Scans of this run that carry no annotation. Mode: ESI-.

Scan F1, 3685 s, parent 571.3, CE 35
main peaks, over 20%: 525.2; 553.3. other peaks, up to 20%: 258.9; 273.1; 297.0; 329.1; 376.2; 413.3; 427.8; 436.3; 443.3; 461.5; 465.4; 475.1; 476.3; 485.5; 487.3; 495.4; 499.3; 500.9; 510.5; 523.5; 526.7; 533.1; 535.1; 540.7; 554.0; 562.2.

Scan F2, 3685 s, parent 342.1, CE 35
main peaks, over 20%: 160.9; 178.9; 180.1; 296.1; 306.2; 323.3; 324.2. other peaks, up to 20%: 112.9; 119.1; 119.9; 131.0; 143.1; 143.9; 185.2; 199.1; 213.1; 225.0; 227.2; 228.2; 245.3; 256.1; 281.5; 282.2; 283.1; 297.3; 298.2; 304.1; 325.5.

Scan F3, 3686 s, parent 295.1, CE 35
main peaks, over 20%: 126.9; 143.1; 161.0; 235.2; 251.1; 277.1; 279.0. other peaks, up to 20%: 100.9; 102.9; 112.8; 118.7; 131.0; 133.0; 138.9; 147.3; 169.1; 179.2; 194.9; 203.1; 205.1; 209.9; 237.0; 249.1; 252.0; 253.1; 257.9; 267.0; 295.3.

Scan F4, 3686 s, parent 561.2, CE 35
main peaks, over 20%: 284.2; 393.0; 470.3; 498.2; 501.0; 514.8; 516.3; 525.3; 528.8; 542.9; 544.2. other peaks, up to 20%: 207.1; 311.9; 329.5; 341.4; 346.3; 373.1; 418.4; 465.6; 471.0; 472.7; 487.0; 489.2; 491.1; 497.6; 515.5; 530.9; 556.0.

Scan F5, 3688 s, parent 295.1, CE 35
main peaks, over 20%: 112.8; 143.1; 145.2; 160.9; 175.1; 207.2; 251.1; 259.0; 277.3. other peaks, up to 20%: 96.9; 101.0; 127.0; 133.0; 139.0; 162.9; 199.1; 205.0; 209.0; 225.3; 230.9; 233.4; 235.4; 237.1; 249.2; 258.1; 260.0; 267.1; 279.2.

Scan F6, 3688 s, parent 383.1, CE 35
main peaks, over 20%: 323.1; 341.2. other peaks, up to 20%: 214.7; 263.1; 293.2; 299.3; 305.1; 311.1; 321.4; 337.2; 347.2; 348.1; 353.3; 355.3; 364.9; 365.6; 374.4.

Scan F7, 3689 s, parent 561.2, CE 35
main peaks, over 20%: 230.7; 439.5; 463.3; 477.0; 489.1; 525.2; 542.9; 543.5; 561.2. other peaks, up to 20%: 317.0; 345.2; 351.0; 358.4; 367.4; 443.1; 468.2; 473.0; 482.1; 491.1; 501.0; 515.2; 526.7; 544.2.

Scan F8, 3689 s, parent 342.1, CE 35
main peaks, over 20%: 113.0; 179.1; 180.1; 297.1; 298.1; 306.1; 318.9; 323.3; 324.4. other peaks, up to 20%: 96.8; 114.0; 118.9; 120.0; 143.1; 160.9; 165.1; 229.3; 239.2; 243.9; 259.3; 262.4; 275.3; 279.4; 280.2; 296.3; 298.9; 314.5; 316.8.

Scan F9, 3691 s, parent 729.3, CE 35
main peaks, over 20%: 521.5; 683.2. other peaks, up to 20%: 479.4; 511.6; 529.1; 615.7; 637.1; 639.5; 641.6; 665.1; 681.8; 683.8; 700.2; 701.9; 711.1; 712.0; 714.9.

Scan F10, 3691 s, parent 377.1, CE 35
main peaks, over 20%: 341.1; 359.3. other peaks, up to 20%: 157.2; 161.0; 251.0; 257.3; 263.4; 306.3; 313.5; 315.1; 331.1; 332.4; 333.4; 339.1; 349.2; 358.2.

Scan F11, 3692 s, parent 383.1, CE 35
main peaks, over 20%: 323.1; 341.2; 365.1. other peaks, up to 20%: 118.9; 153.1; 161.1; 263.1; 268.0; 285.0; 286.9; 293.1; 305.0; 309.4; 315.1; 325.3; 327.3; 329.1; 337.1; 339.1; 346.1; 368.1.

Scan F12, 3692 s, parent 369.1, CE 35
main peaks, over 20%: 323.1; 351.3. other peaks, up to 20%: 275.2; 309.2; 310.9; 325.3; 333.1; 341.2; 350.7; 352.4.

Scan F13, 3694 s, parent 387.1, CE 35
main peaks, over 20%: 341.2. other peaks, up to 20%: 326.9; 343.1; 345.0; 350.5; 351.2; 369.2.

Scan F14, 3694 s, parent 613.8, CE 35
main peaks, over 20%: 388.4; 482.8; 509.1; 524.2; 539.3; 541.6; 551.2; 553.5; 555.4; 567.1; 568.0; 569.4; 595.3; 596.4. other peaks, up to 20%: 234.7; 247.3; 289.1; 333.0; 463.1; 496.4; 518.4; 523.2; 525.0; 545.4; 570.4; 571.2; 575.2; 584.8.

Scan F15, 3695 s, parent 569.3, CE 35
main peaks, over 20%: 463.2; 523.3. other peaks, up to 20%: 288.0; 355.3; 357.2; 403.0; 421.4; 459.4; 463.8; 473.2; 475.2; 481.2; 484.1; 490.0; 495.3; 504.9; 509.0; 511.3; 520.4; 525.1; 531.1; 532.9; 534.7; 551.0; 551.9.

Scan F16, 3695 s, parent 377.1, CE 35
main peaks, over 20%: 341.3. other peaks, up to 20%: 160.8; 187.2; 199.5; 215.0; 221.2; 231.1; 275.9; 277.3; 279.2; 297.3; 315.5; 317.4; 321.2; 323.4; 330.8; 333.1; 335.4; 339.0; 340.7; 342.4; 343.8; 346.4; 350.2; 357.6; 358.3; 359.2.

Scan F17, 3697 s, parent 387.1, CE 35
main peaks, over 20%: 341.3. other peaks, up to 20%: 161.0; 315.3; 325.0; 351.1; 352.1; 369.3.

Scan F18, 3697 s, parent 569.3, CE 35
main peaks, over 20%: 523.2. other peaks, up to 20%: 313.0; 408.1; 463.5; 472.9; 480.3; 492.8; 508.3; 525.0; 533.2; 534.3; 551.1; 551.7.

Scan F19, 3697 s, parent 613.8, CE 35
main peaks, over 20%: 355.0; 461.3; 493.0; 499.7; 517.0; 523.4; 524.1; 575.8; 585.4; 595.6; 596.4; 597.8; 604.3. other peaks, up to 20%: 345.8; 404.6; 503.3; 510.0; 529.2; 542.8; 544.2; 545.0; 553.4; 567.2; 568.2; 569.8; 570.5; 590.8; 613.8.

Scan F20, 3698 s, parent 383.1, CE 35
main peaks, over 20%: 323.1; 341.1; 365.2. other peaks, up to 20%: 161.1; 221.2; 222.7; 243.1; 269.4; 282.9; 293.2; 295.0; 311.3; 315.3; 337.1; 339.2; 344.8; 349.7; 364.5.

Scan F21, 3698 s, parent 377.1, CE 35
main peaks, over 20%: 341.2; 359.1. other peaks, up to 20%: 161.2; 179.0; 215.1; 221.5; 229.2; 232.3; 264.5; 265.4; 272.9; 279.2; 287.1; 291.2; 297.3; 303.1; 331.1; 333.0; 342.5; 360.3; 368.5.

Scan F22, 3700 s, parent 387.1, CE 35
main peaks, over 20%: 341.1. other peaks, up to 20%: 179.1; 343.1; 351.2; 352.1; 369.2.

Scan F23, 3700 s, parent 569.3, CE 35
main peaks, over 20%: 523.3. other peaks, up to 20%: 341.2; 346.3; 441.2; 463.4; 473.3; 478.9; 481.7; 503.1; 508.9; 525.6; 533.4; 541.5; 547.1; 550.9; 551.5; 553.1.

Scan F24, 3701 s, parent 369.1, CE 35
main peaks, over 20%: 323.1; 351.3. other peaks, up to 20%: 265.0; 273.4; 279.0; 289.3; 297.3; 311.4; 325.2; 326.6; 332.9; 333.5; 341.1; 350.3; 353.2.

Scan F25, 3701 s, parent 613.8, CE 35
main peaks, over 20%: 277.3; 339.2; 523.2; 535.7; 538.1; 539.3; 542.0; 551.0; 569.6; 573.4; 577.9; 594.9; 595.8. other peaks, up to 20%: 222.0; 362.4; 400.0; 426.1; 436.3; 455.2; 499.4; 541.0; 545.6; 553.4; 555.2; 567.9; 577.0; 583.7; 598.1.

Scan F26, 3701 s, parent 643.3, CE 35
main peaks, over 20%: 613.4. other peaks, up to 20%: 260.3; 290.2; 369.3; 484.3; 485.4; 548.2; 557.0; 571.4; 597.0; 599.2; 614.4; 623.6; 625.4; 643.2.

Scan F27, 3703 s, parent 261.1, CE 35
main peaks, over 20%: 243.1. other peaks, up to 20%: 245.2.

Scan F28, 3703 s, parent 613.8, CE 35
main peaks, over 20%: 268.0; 269.0; 393.4; 539.2; 541.9; 547.1; 549.2; 562.9; 567.5; 569.3; 575.3; 576.3; 579.2; 582.9; 595.4; 596.3. other peaks, up to 20%: 208.9; 269.9; 528.3; 554.3; 559.1; 570.8; 578.4; 591.6.

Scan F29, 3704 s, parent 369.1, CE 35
main peaks, over 20%: 323.2; 350.4; 351.3. other peaks, up to 20%: 236.1; 240.8; 261.4; 267.9; 269.3; 277.3; 279.0; 280.2; 307.4; 309.4; 322.6; 325.2; 333.2; 337.2; 341.2; 353.2.

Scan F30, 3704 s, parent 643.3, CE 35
main peaks, over 20%: 613.5. other peaks, up to 20%: 222.9; 241.4; 260.2; 321.6; 409.3; 415.2; 454.1; 466.6; 500.2; 515.0; 519.0; 537.4; 547.1; 568.9; 569.5; 584.6; 585.3; 596.9; 597.7; 612.2; 625.2; 625.8.

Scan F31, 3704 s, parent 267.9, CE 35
main peaks, over 20%: 177.8; 207.9. other peaks, up to 20%: 165.9; 195.1; 200.5; 206.2; 208.9; 209.9; 220.0; 222.1; 223.6; 231.8; 238.0; 239.3; 249.2; 249.9.

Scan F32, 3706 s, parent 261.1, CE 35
main peaks, over 20%: 243.1. other peaks, up to 20%: 245.2.

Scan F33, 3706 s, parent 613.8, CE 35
main peaks, over 20%: 299.2; 435.4; 523.1; 551.7; 555.1; 565.5; 567.2; 575.1; 581.2; 593.0; 595.3; 596.8. other peaks, up to 20%: 187.1; 224.4; 335.2; 341.3; 347.2; 369.4; 441.9; 471.3; 494.0; 506.7; 515.3; 529.1; 529.9; 577.2; 578.0; 590.4.

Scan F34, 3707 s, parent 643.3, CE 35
main peaks, over 20%: 613.5. other peaks, up to 20%: 224.3; 241.1; 260.3; 290.4; 377.3; 547.3; 551.2; 575.9; 579.2; 595.5; 597.2; 599.3; 625.7; 626.7; 631.2.

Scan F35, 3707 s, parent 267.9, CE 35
main peaks, over 20%: 177.8; 208.0. other peaks, up to 20%: 149.0; 153.1; 162.1; 171.5; 179.9; 183.1; 190.0; 191.1; 193.9; 210.2; 220.0; 221.9; 223.2; 224.3; 231.8; 236.9; 238.0; 240.0; 249.2; 249.9; 251.0.

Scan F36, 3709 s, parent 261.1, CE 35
main peaks, over 20%: 243.2. other peaks, up to 20%: 245.1.

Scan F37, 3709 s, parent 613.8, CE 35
main peaks, over 20%: 341.3; 353.5; 358.9; 525.3; 530.1; 541.6; 559.2; 567.2; 569.4; 570.5; 578.2; 581.9; 596.1. other peaks, up to 20%: 240.8; 269.0; 387.4; 410.3; 477.9; 496.1; 507.1; 517.4; 534.3; 540.1; 551.1; 552.3; 577.1; 583.0; 596.9.

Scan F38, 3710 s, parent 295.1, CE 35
main peaks, over 20%: 97.0; 113.0; 127.1; 161.1; 235.0; 249.0; 251.4; 277.0. other peaks, up to 20%: 84.9; 101.0; 108.8; 125.1; 135.1; 143.0; 157.1; 162.9; 179.1; 183.2; 191.2; 203.0; 205.1; 207.4; 209.3; 221.1; 250.0; 253.2; 260.1; 288.2.

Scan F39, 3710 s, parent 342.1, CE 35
main peaks, over 20%: 178.9; 180.1; 296.0; 323.2; 324.2; 325.2. other peaks, up to 20%: 101.0; 101.7; 113.0; 113.9; 130.8; 139.2; 141.0; 160.9; 161.9; 172.8; 200.0; 210.7; 247.2; 253.8; 279.3; 281.5; 283.5; 284.9; 297.2; 305.0; 307.2; 322.1.

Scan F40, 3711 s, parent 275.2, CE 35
main peaks, over 20%: 257.2. other peaks, up to 20%: 259.3.

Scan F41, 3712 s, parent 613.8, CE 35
main peaks, over 20%: 189.2; 219.7; 359.1; 383.2; 433.2; 468.9; 477.0; 484.4; 493.2; 498.3; 518.4; 519.1; 523.3; 529.7; 533.5; 546.0; 550.9; 553.4; 555.6; 563.2; 567.0; 567.8; 595.8. other peaks, up to 20%: 315.2; 455.1; 568.4; 569.6; 576.1.

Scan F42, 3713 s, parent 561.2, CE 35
main peaks, over 20%: 417.8; 433.2; 471.0; 489.2; 490.9; 499.2; 515.0; 523.9; 543.5; 544.7; 553.0. other peaks, up to 20%: 186.6; 237.2; 297.3; 319.1; 406.6; 411.1; 465.4; 467.6; 473.3; 487.3; 503.2; 524.7; 526.1; 531.1; 541.3; 547.3.

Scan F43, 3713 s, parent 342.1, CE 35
main peaks, over 20%: 179.0; 180.0; 306.3; 323.4; 324.3; 326.3. other peaks, up to 20%: 113.0; 118.9; 131.9; 143.9; 160.9; 161.7; 184.9; 186.3; 199.8; 215.4; 261.5; 270.2; 293.2; 297.3; 298.2; 299.1; 300.1; 305.5; 313.1; 325.3; 327.1; 335.5.

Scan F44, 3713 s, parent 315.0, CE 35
main peaks, over 20%: 235.2. other peaks, up to 20%: 253.2; 271.0; 287.2; 296.2; 297.1; 299.1.

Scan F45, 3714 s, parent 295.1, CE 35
main peaks, over 20%: 100.9; 112.9; 143.2; 161.0; 186.9; 203.1; 207.0; 230.6; 249.1; 251.2; 253.3; 259.0; 267.0; 277.1; 279.3. other peaks, up to 20%: 88.9; 123.1; 127.0; 132.8; 140.3; 157.1; 191.0; 195.9; 205.1; 223.0; 224.2; 235.1; 276.0.

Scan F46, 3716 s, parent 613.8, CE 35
main peaks, over 20%: 231.4; 327.3; 343.5; 352.0; 442.8; 459.3; 465.5; 474.8; 496.2; 515.0; 517.1; 523.3; 554.0; 567.9; 570.4; 575.1; 577.0; 580.3; 595.2; 596.9. other peaks, up to 20%: 262.0.

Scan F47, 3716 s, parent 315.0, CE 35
main peaks, over 20%: 235.1. other peaks, up to 20%: 236.2; 269.0; 271.2; 296.5; 297.2.

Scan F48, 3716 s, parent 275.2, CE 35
main peaks, over 20%: 257.2. other peaks, up to 20%: 259.2.

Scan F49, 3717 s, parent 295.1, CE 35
main peaks, over 20%: 126.9; 161.0; 251.1; 277.1. other peaks, up to 20%: 98.9; 101.0; 112.9; 115.1; 121.0; 143.0; 149.1; 163.0; 175.1; 181.0; 186.9; 193.1; 198.0; 199.0; 203.1; 210.1; 223.1; 235.4; 237.1; 249.1; 253.3; 259.2; 260.0; 279.3.

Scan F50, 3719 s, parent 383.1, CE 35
main peaks, over 20%: 323.1; 341.2. other peaks, up to 20%: 158.8; 160.9; 221.1; 241.0; 257.3; 269.1; 272.0; 293.1; 295.1; 308.9; 311.3; 337.3; 339.1; 347.8; 359.9; 364.1; 365.3; 366.2; 367.8.

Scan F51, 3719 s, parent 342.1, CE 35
main peaks, over 20%: 178.9; 180.0; 305.3; 323.2; 324.2. other peaks, up to 20%: 97.0; 113.0; 113.9; 142.9; 143.9; 153.3; 160.9; 199.2; 212.4; 217.5; 233.9; 238.0; 253.1; 262.2; 271.9; 276.2; 284.1; 296.1; 297.3; 298.2; 306.1; 325.2; 326.3.

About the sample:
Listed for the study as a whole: food metagenome, blank sample
Mass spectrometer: LTQ-FT (Thermo Fisher Scientific)
Sample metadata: organism: food metagenome; food: Lactic acid bacteria beverages
Data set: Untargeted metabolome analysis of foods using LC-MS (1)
